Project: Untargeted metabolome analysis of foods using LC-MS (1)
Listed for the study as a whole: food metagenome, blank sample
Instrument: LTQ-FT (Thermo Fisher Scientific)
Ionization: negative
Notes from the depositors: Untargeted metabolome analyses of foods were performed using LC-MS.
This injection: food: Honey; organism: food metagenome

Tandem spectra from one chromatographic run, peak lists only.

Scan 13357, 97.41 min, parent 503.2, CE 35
323.2;100.0
220.9;45.2
160.9;31.1
179.0;27.8
341.2;26.0
485.8;18.2
457.1;14.9
339.6;12.9
485.1;12.8
413.4;12.2

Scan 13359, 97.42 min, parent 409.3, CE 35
347.3;100.0
365.3;44.1
391.3;32.4
390.4;18.3
321.3;16.3
337.3;8.5
389.3;4.5

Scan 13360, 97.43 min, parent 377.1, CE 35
179.0;100.0
341.2;94.4
161.0;66.0
221.2;30.4
250.7;27.4
358.6;24.7
263.0;23.4
340.4;17.5
333.2;15.0
323.1;13.1

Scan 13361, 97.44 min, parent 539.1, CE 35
503.3;100.0
521.3;6.4

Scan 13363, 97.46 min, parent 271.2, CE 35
253.2;100.0
225.2;99.5
211.3;37.8
227.2;29.2
255.1;18.6
235.3;17.2
243.1;16.9
251.3;13.8
244.5;10.4
173.2;7.8

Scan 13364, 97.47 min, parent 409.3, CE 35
347.4;100.0
365.3;62.2
391.4;28.4
390.4;24.0
321.4;16.8
337.4;8.9

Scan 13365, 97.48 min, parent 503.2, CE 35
323.1;100.0
459.3;40.9
221.2;26.3
341.2;24.6
178.8;20.5
484.7;18.2
485.5;16.3
467.3;16.0
471.5;14.5
417.3;13.6

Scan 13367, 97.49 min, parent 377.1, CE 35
341.2;100.0
179.0;77.6
161.0;42.2
359.3;20.3
323.0;18.3
262.9;17.7
281.0;14.7
349.5;12.9
250.9;11.0
358.2;10.4

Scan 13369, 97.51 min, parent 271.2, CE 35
253.2;100.0
225.3;70.1
227.1;39.7
211.3;19.9
209.1;16.5
255.3;14.9
235.2;9.8
193.2;8.3
154.9;5.6
197.2;5.3

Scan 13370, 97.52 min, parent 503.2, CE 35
323.1;100.0
179.0;44.4
341.2;26.5
457.1;23.9
459.5;23.9
221.3;23.4
485.5;22.0
449.3;21.2
413.2;19.8
161.0;19.4

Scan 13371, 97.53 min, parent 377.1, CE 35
178.9;100.0
161.0;79.8
341.2;61.6
263.0;35.7
333.3;27.3
340.6;25.5
359.0;22.7
304.8;15.4
281.0;8.5
221.0;7.8

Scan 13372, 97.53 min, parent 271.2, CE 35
254.2;100.0
228.0;38.3
220.1;33.7
226.1;21.5
216.9;19.4
254.8;14.4
213.0;13.1
242.0;10.0
230.3;9.6
192.2;8.8

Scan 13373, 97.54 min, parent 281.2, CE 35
263.2;100.0
265.1;37.0
239.3;27.5
237.1;21.4
266.2;12.1
253.1;11.7
281.1;10.0
238.3;6.4
197.2;6.0
264.0;5.6

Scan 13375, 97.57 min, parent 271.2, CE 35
253.2;100.0
225.3;90.5
227.0;44.7
211.4;36.1
255.1;22.3
251.4;9.1
228.0;8.6
229.2;8.3
93.0;7.5
203.0;7.0

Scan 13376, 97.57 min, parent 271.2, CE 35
254.0;100.0
244.1;52.3
228.1;49.4
195.8;25.7
226.1;23.6
154.0;22.0
145.1;21.5
229.2;19.4
142.0;18.2
225.3;17.3

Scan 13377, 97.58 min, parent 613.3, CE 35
595.2;100.0
341.0;74.4
533.5;71.2
271.3;58.1
178.9;57.6
541.2;52.7
236.2;51.0
593.4;50.9
330.2;38.2
281.5;36.1

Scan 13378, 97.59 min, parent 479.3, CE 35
281.3;100.0
461.4;48.6
299.2;37.4
295.2;26.3
323.3;24.5
416.4;18.3
435.0;17.1
433.5;16.7
432.9;9.9
224.9;7.7

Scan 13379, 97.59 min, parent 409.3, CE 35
348.4;100.0
366.4;51.8
347.3;37.1
365.3;26.5
391.4;19.4
392.4;19.2
338.4;10.7
322.4;7.4
337.3;4.9
321.4;4.4

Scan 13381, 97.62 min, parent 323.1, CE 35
295.3;100.0
160.9;79.3
233.0;68.8
305.1;59.7
143.0;40.6
112.9;25.1
101.0;16.6
179.0;15.6
221.1;15.3
265.3;14.3

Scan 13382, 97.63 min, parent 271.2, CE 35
254.2;100.0
228.2;74.2
226.0;64.1
250.7;48.9
182.1;48.8
210.2;26.6
236.0;24.2
257.2;21.5
196.0;21.4
201.0;11.1

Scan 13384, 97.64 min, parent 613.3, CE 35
341.0;100.0
281.2;46.6
234.9;37.1
339.6;36.0
595.5;32.2
262.7;31.1
537.5;25.0
581.5;24.8
410.3;24.7
512.2;24.4

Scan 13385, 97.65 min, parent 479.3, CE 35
281.3;100.0
461.2;35.1
353.5;19.5
295.3;16.3
323.4;16.0
299.3;15.7
433.4;15.0
435.5;11.1
416.4;7.1
463.4;5.4

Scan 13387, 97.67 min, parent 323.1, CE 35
295.3;100.0
161.0;97.9
233.1;64.7
305.0;44.8
112.9;18.8
101.0;17.8
179.1;17.7
221.1;15.3
142.9;12.8
265.2;11.1

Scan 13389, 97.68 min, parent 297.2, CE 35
253.2;100.0
183.0;68.5
279.3;62.3
184.1;15.6
225.2;11.0
196.9;5.7
297.4;5.1
233.2;5.0

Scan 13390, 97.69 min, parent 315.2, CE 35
253.3;100.0
297.2;82.7
300.2;6.8

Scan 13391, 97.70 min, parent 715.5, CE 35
281.3;100.0
271.4;64.7
699.9;41.0
669.4;37.9
467.4;29.3
697.0;24.4
571.2;22.4
655.1;20.7
465.3;19.2
449.5;19.2

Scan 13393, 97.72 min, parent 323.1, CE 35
295.4;100.0
161.0;99.7
233.1;77.9
305.2;65.0
100.9;31.7
143.0;25.4
113.0;22.1
203.0;19.9
221.1;11.9
179.0;11.6

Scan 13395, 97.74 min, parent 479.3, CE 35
281.3;100.0
461.4;18.2
296.3;16.1
299.4;14.8
353.4;11.2
433.5;10.9
377.2;6.8
435.4;6.2
227.0;5.2
448.8;4.5

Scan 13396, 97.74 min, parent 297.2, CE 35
253.3;100.0
183.0;49.3
279.2;47.1
183.9;10.9
225.3;5.8
297.3;4.9
198.1;4.0

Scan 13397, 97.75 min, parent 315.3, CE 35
253.4;100.0
297.3;85.7
255.5;5.1
281.3;4.1

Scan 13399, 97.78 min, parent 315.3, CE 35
253.3;100.0
297.2;85.1
269.5;4.3
255.1;4.3

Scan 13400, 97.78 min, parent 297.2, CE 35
253.3;100.0
183.0;59.4
279.4;41.0
184.0;14.0
278.8;7.0
225.2;6.0
297.2;5.4
269.3;5.3
198.1;4.3

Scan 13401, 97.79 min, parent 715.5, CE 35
281.2;100.0
449.1;38.8
467.4;22.4
271.3;20.8
697.4;19.0
699.8;18.4
450.2;16.2
671.3;15.7
619.7;15.2
323.6;14.9

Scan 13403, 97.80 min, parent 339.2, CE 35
183.1;100.0
321.3;94.5
271.3;60.8
184.0;17.6
295.4;13.4
323.3;9.1
275.2;7.0
197.0;6.3
239.0;5.9
339.3;5.8

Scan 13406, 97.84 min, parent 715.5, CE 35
281.4;100.0
697.4;92.8
271.4;74.7
671.5;31.0
549.3;22.5
669.5;22.0
643.5;21.6
653.7;19.3
323.4;18.2
467.3;17.3

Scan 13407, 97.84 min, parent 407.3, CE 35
391.5;100.0
347.4;87.5
365.4;70.2
390.4;44.1
389.4;17.2
321.3;12.1
337.3;7.2

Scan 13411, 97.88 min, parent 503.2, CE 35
323.1;100.0
178.9;46.0
485.2;41.5
161.0;39.8
262.8;30.9
281.1;27.0
221.0;26.8
341.2;19.6
431.3;18.5
484.4;15.0

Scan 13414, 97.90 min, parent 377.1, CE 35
179.0;100.0
340.9;85.3
161.0;68.8
359.3;29.1
333.3;27.2
262.8;26.2
221.0;25.1
280.3;18.8
358.4;18.5
251.2;12.2

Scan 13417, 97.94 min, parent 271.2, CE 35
225.3;100.0
253.1;97.3
227.2;46.7
211.1;14.1
255.2;10.8
235.2;10.4
229.0;9.2
213.0;6.3
209.1;5.4

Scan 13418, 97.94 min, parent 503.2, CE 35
323.1;100.0
485.0;62.0
341.1;49.1
178.9;38.4
221.2;36.3
161.0;32.3
485.8;21.4
201.1;20.0
458.6;18.1
262.9;13.2

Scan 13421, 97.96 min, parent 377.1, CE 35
179.0;100.0
341.1;77.9
161.0;55.5
281.1;32.8
263.0;29.3
359.2;18.0
344.2;17.5
358.4;15.9
332.7;10.7
250.8;10.2

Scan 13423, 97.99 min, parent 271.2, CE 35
225.3;100.0
253.1;95.9
227.1;50.5
255.2;40.3
209.3;19.7
211.1;15.1
213.2;14.7
199.3;11.2
202.8;9.3
171.1;7.9

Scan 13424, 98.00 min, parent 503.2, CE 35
323.1;100.0
221.1;50.0
484.7;28.8
485.4;28.7
178.8;26.6
341.1;21.5
486.3;15.5
459.4;14.9
465.3;13.9
467.3;13.0

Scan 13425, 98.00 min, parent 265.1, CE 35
96.8;100.0
247.2;12.4

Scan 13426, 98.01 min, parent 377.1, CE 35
179.0;100.0
160.9;65.5
341.2;40.3
250.7;21.5
221.0;21.3
359.3;20.1
262.5;18.2
340.5;14.7
281.1;11.5
263.2;10.8

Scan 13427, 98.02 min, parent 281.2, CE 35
263.1;100.0
265.2;61.4
239.3;31.5
236.9;27.8
266.1;17.6
179.2;7.0
197.2;6.3
244.9;6.2
119.2;5.0
253.2;5.0

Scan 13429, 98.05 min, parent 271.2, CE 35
253.2;100.0
225.2;50.9
227.1;17.6
255.2;16.4
209.2;9.1
211.2;8.4

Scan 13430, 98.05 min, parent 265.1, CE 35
96.9;100.0
247.0;5.8

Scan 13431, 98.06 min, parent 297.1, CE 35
253.3;100.0
183.0;55.4
279.4;50.5
183.9;12.6
225.3;5.5
198.0;5.4
297.2;5.1

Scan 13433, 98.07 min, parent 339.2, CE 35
183.0;100.0
321.3;85.2
295.3;24.8
197.0;17.8
184.0;13.5
271.3;9.0
322.3;6.6
311.1;6.5
339.3;5.8
323.4;5.2

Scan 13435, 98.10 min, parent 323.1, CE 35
161.0;100.0
233.0;77.1
295.4;56.0
305.2;55.0
142.9;24.4
203.0;19.8
113.0;18.7
279.2;16.1
294.8;15.8
179.1;14.6

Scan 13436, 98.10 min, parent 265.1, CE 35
96.8;100.0

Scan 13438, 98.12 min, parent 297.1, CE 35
253.3;100.0
183.0;63.2
279.3;57.1
184.0;13.6
297.3;4.9
225.3;4.1

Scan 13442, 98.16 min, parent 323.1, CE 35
161.0;100.0
233.1;62.2
305.2;60.4
295.4;30.3
143.0;26.4
265.2;21.8
220.9;21.4
178.9;19.0
113.0;17.8
101.0;12.9

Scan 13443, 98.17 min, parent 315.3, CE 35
253.3;100.0
297.3;81.4
300.2;6.6
271.3;6.3

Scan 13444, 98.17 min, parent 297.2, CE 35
253.3;100.0
183.0;61.4
279.3;49.5
297.2;12.6
184.0;9.3
225.2;5.6
233.2;4.4
196.9;4.2

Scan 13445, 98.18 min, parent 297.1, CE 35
253.3;100.0
183.0;64.7
279.2;54.9
184.0;14.1
297.4;10.2
225.3;8.0
198.0;4.4

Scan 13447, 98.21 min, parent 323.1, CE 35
161.0;100.0
233.0;77.1
305.1;64.8
295.4;32.9
101.0;30.3
113.0;25.3
142.9;22.7
202.9;16.8
265.2;13.8
235.2;11.2

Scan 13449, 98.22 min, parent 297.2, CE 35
253.3;100.0
183.0;63.1
279.3;48.8
184.1;12.3
225.2;6.9
297.3;6.5
196.9;4.5

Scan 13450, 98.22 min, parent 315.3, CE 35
253.2;100.0
297.2;88.0
225.3;4.7
